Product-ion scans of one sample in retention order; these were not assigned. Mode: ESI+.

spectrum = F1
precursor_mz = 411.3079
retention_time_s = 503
mass,Height
411.3073,100
337.2041,18
184.0725,11
338.2103,6
251.1761,6
163.0127,5

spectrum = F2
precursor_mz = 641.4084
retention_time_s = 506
mass,Height
641.4111,100
639.3906,19
311.2993,2

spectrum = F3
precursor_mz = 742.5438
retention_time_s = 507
mass,Height
184.0729,100
601.5193,32
602.5233,18
681.4832,13
740.5569,12
146.9816,10
703.4647,10
682.4854,8
185.0768,6
683.4944,6
603.5253,5
164.0075,4
535.5063,4
120.9648,3
684.4875,3
86.0973,3
605.5527,3
599.5062,3
704.4684,3
557.4532,3
559.4709,3
605.4940,2
536.5142,2
124.9989,2

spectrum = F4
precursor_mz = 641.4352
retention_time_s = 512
mass,Height
641.4318,100
639.3946,6
283.2635,3

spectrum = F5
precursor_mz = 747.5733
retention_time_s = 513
mass,Height
184.0731,100
361.2735,34
703.4695,12
164.0080,10
390.2769,9
362.2777,8
387.2881,7
603.5322,6
605.5495,6
185.0763,5
120.9668,5
609.5251,5
279.2686,5
203.1793,4
385.2733,4
704.4702,4
605.4907,3
119.0870,3
133.1002,3
610.5297,3
121.1009,3
463.2222,3
95.0862,2
292.3005,2
109.1011,2
91.0537,2
305.2809,2

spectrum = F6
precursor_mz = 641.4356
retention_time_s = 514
mass,Height
641.4354,100
639.3956,9
184.0717,3

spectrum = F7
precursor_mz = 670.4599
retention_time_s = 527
mass,Height
670.4585,100
311.2528,4
563.3870,2

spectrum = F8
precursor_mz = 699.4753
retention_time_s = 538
mass,Height
311.2934,100
699.4790,83
184.0723,36
696.6507,30
312.2973,23
339.2900,10
697.6570,10
633.1546,3
337.2811,3
313.2888,2
696.4907,2
634.1443,2

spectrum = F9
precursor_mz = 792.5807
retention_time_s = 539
mass,Height
184.0729,100
146.9812,35
792.5864,24
733.5108,22
731.4948,21
790.5722,16
734.5178,11
605.5503,10
732.5035,9
185.0758,8
587.5345,7
735.4944,7
651.5345,7
611.4987,7
86.0975,6
609.5129,6
607.5032,6
609.4908,5
164.9933,5
606.5485,4
652.5385,3
589.5198,3
610.4827,3
736.4968,3
604.5359,2
585.5173,2
649.5231,2
789.5580,2

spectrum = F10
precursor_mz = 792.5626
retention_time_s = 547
mass,Height
184.0731,100
651.5351,38
146.9811,23
652.5390,16
605.5511,10
782.5679,8
733.5154,7
621.4850,6
185.0755,6
606.5527,4
86.0966,4
723.4910,4
731.4976,4
604.5398,4
745.4820,4
599.4971,4
783.5741,3
734.5239,3
125.0001,3
653.5436,3
790.5674,3
728.5217,3
354.2784,3
622.4892,2
341.3012,2
611.4956,2
267.2693,2
735.5189,2

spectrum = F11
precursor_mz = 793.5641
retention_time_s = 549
mass,Height
184.0726,100
651.5347,52
146.9813,32
652.5403,19
782.5659,11
605.5491,11
733.5145,9
185.0762,8
621.4893,8
745.4823,7
783.5767,6
723.4938,6
653.5463,6
599.5002,6
86.0976,5
606.5534,4
600.5037,4
732.5032,4
731.5002,4
622.4886,4
735.5210,3
790.5626,3
735.4898,3
577.5177,3
734.5248,3
791.5731,3
611.4698,3
746.4895,3

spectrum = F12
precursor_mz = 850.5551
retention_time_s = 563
mass,Height
782.5672,100
783.5695,38
146.9808,28
723.4936,28
599.5063,21
184.0725,14
784.5757,12
724.4991,12
600.5019,10
577.5194,8
86.0980,6
305.9813,6
780.5490,5
578.5341,3
850.5584,3
725.5068,3
601.5079,2
847.5615,2
164.9916,2
723.4069,2
848.5759,2
671.5020,2
790.4964,2

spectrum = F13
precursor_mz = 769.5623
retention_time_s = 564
mass,Height
184.0732,100
146.9814,24
627.5352,23
707.5002,11
766.5662,8
628.5405,8
709.5111,6
723.4996,6
185.0721,6
767.5775,6
708.5117,5
754.5345,4
710.5099,4
599.5006,4
583.5040,4
724.5009,4
697.4768,4
561.5259,3
756.5494,3
757.5566,3
695.4720,3
577.5181,3
760.5837,3
164.0091,2
755.5352,2
629.5466,2
571.4698,2

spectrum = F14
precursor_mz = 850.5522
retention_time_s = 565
mass,Height
782.5670,100
783.5717,51
723.4943,40
146.9816,35
599.5046,20
724.4995,16
577.5189,14
784.5687,10
780.5538,10
184.0710,8
600.4938,8
305.9810,5
578.5226,5
86.0953,5
781.5618,4
725.5065,4
782.4487,4
164.9935,3
597.4846,3
601.5117,3
721.4869,3
785.5948,3
848.5565,3

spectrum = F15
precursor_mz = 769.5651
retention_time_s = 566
mass,Height
184.0730,100
146.9814,28
627.5334,26
628.5389,10
707.4996,9
766.5726,7
723.4952,7
86.0975,6
185.0772,6
756.5507,6
709.5067,6
708.5126,5
599.5037,4
754.5330,4
629.5469,4
571.4714,4
226.9533,4
767.5708,4
710.5067,3
577.5211,3
697.4918,3
551.5036,3
757.5547,3
562.5370,3
695.4620,3
724.4968,3
578.5229,2
561.5189,2

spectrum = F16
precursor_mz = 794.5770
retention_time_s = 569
mass,Height
184.0728,100
146.9821,41
651.5328,22
782.5687,18
653.5468,14
652.5421,12
86.0969,10
606.5562,9
792.5902,9
733.5150,8
723.4896,8
783.5673,8
621.4867,7
654.5490,6
599.4961,6
745.4902,6
577.5202,6
185.0764,6
737.5122,5
754.5346,5
655.5654,5
734.5174,4
605.5494,4
780.5551,4
647.4993,4
724.4988,4
609.5217,4
164.9891,4

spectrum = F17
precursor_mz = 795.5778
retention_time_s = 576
mass,Height
184.0730,100
146.9809,51
733.5161,13
780.5538,13
781.5611,12
651.5342,12
721.4834,11
782.5657,11
792.5473,10
723.4969,10
792.5887,9
653.5543,9
86.0968,8
597.4813,8
185.0768,8
783.5714,8
621.4784,8
599.5011,7
164.9925,7
575.5018,6
749.5084,6
652.5334,6
737.4545,6
625.5236,5
164.0113,5
627.5390,5
734.5110,4
162.9558,4

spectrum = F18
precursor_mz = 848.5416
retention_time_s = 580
mass,Height
780.5508,100
782.5662,51
781.5529,48
146.9819,37
721.4813,35
597.4865,23
783.5698,21
722.4794,15
723.4913,12
599.4995,11
575.5032,10
86.0966,5
184.0724,5
724.4908,5
577.5177,5
598.4893,5
780.4553,4
784.5762,4
600.5151,4
576.5078,3
578.5338,3
782.4668,3
781.4664,2
844.8941,2

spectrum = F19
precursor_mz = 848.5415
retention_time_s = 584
mass,Height
780.5497,100
782.5667,66
721.4821,45
146.9825,44
781.5541,41
783.5715,27
723.4966,25
722.4827,23
597.4860,19
599.5009,10
784.5707,8
575.5020,7
164.9908,6
576.4977,5
86.0957,5
598.4941,5
724.4950,4
780.4377,4
577.5152,4
600.5050,3

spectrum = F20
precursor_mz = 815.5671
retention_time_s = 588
mass,Height
184.0726,100
815.5650,80
812.5203,20
146.9816,17
185.0739,12
755.5015,11
813.5226,9
756.4993,7
207.9987,7
628.5320,6
629.5464,5
812.6089,5
86.0965,4
757.5089,4
675.5348,4
780.5621,4
782.5650,3
753.5305,3
631.5038,3
759.5250,3
124.9995,3
164.9947,3
606.5485,3
627.5385,2
806.5710,2
575.5079,2
607.5600,2
723.4932,2

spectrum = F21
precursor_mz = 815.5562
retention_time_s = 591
mass,Height
184.0729,100
815.5618,76
812.5211,25
146.9799,19
755.4993,16
813.5239,16
185.0741,12
207.9966,9
812.5988,8
811.5990,6
756.5029,5
627.5306,5
782.5632,5
629.5421,5
628.5536,5
605.5549,4
86.0976,4
757.5069,4
675.5354,4
606.5461,4
631.5018,3
752.5241,3
528.2445,3
673.5113,3
597.4894,3
609.5262,3
780.5480,3
759.4896,3

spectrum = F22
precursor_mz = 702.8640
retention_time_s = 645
mass,Height
226.9512,100
158.9645,20
362.9244,18
265.9594,11
90.9763,11
294.9359,8
227.9527,6
129.9894,5
430.9117,4
700.5891,4
184.0723,3

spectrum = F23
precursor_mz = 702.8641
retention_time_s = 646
mass,Height
226.9517,100
158.9623,22
362.9284,12
129.9883,7
265.9612,6
430.9133,5
90.9761,5
294.9393,4
227.9540,4
184.0744,4
197.9773,3
216.9220,3
678.1266,3

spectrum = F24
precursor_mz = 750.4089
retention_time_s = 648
mass,Height
709.3805,100
711.3801,53
710.3826,51
712.3847,27
361.2720,7
709.3043,6
226.9505,5
216.9195,5
713.3807,2
184.0764,2
710.2863,2
392.2901,2

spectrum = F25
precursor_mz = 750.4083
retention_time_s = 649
mass,Height
709.3812,100
711.3812,45
710.3842,45
712.3817,21
226.9511,6
361.2737,3
693.3519,3
713.3920,3
216.9221,2

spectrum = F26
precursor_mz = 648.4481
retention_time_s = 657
mass,Height
648.4439,100
226.9489,16
158.9615,8
243.9393,5
216.9193,5
129.9894,4
587.5162,4

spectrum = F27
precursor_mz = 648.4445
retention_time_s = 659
mass,Height
648.4420,100
226.9512,15
158.9646,6
265.9602,5
129.9863,4
197.9734,4
216.9210,3

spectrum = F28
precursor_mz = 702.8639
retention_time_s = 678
mass,Height
226.9508,100
158.9645,23
362.9220,12
294.9383,7
430.9126,6
90.9767,6
265.9605,6
129.9834,3
227.9558,3

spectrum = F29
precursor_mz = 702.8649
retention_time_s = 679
mass,Height
226.9509,100
158.9643,24
362.9237,15
551.3313,8
90.9763,7
430.9133,6
495.2662,5
294.9383,4
663.4575,4
607.3909,4
265.9625,3
129.9865,2
363.9312,2

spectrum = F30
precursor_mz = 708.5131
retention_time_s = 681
mass,Height
551.3287,100
607.3905,99
663.4539,91
495.2648,65
608.3960,52
664.4576,46
552.3313,46
496.2693,23
665.4633,11
226.9496,10
439.2021,9
609.4007,8
265.9621,7
553.3326,6
129.9867,5
497.2702,3
216.9231,3
708.5137,3
304.9754,3
440.2033,2
551.2394,2
90.9776,2
666.4535,2

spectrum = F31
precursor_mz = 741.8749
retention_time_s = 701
mass,Height
265.9628,100
226.9518,47
158.9620,22
401.9353,16
129.9875,15
197.9729,15
90.9767,12
599.4990,12
266.9632,9
362.9250,8
336.9278,6
294.9370,5
600.5104,5
313.2742,5
603.5306,5

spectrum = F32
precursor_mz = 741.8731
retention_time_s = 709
mass,Height
265.9620,100
226.9519,76
158.9630,17
129.9870,13
599.5105,12
197.9748,10
401.9393,10
90.9765,9
362.9235,8
227.9521,6
469.9110,5
430.9132,5
313.2764,4
266.9666,4

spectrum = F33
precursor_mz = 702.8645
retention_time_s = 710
mass,Height
226.9506,100
158.9643,21
362.9244,15
90.9768,7
430.9140,6
227.9541,5
265.9626,5
294.9374,5

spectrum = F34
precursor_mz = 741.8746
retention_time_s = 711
mass,Height
265.9628,100
226.9510,88
129.9873,27
90.9765,15
599.5024,14
362.9247,14
158.9636,12
401.9360,11
333.9518,11
469.9262,10
430.9166,8
266.9655,8
197.9754,7
600.5110,5
200.9502,5
294.9379,5

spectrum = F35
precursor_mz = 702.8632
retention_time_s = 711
mass,Height
226.9506,100
158.9642,25
362.9249,12
430.9161,7
90.9770,7
294.9383,5
227.9537,4
265.9618,3

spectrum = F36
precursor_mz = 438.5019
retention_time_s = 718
mass,Height
438.5044,100
129.9876,14

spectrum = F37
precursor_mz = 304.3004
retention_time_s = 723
mass,Height
304.2996,100
80.0499,17

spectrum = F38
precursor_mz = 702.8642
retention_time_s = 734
mass,Height
226.9514,100
158.9640,25
362.9263,12
90.9771,9
430.9132,6
184.0726,6
339.2906,5
294.9382,4
227.9548,4

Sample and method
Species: Mus musculus
Mass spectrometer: impact
Preparation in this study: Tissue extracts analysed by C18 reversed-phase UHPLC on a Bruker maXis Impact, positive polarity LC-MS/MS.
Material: vagina
Method: C18 RP-UHPLC positive maXis Impact
MassIVE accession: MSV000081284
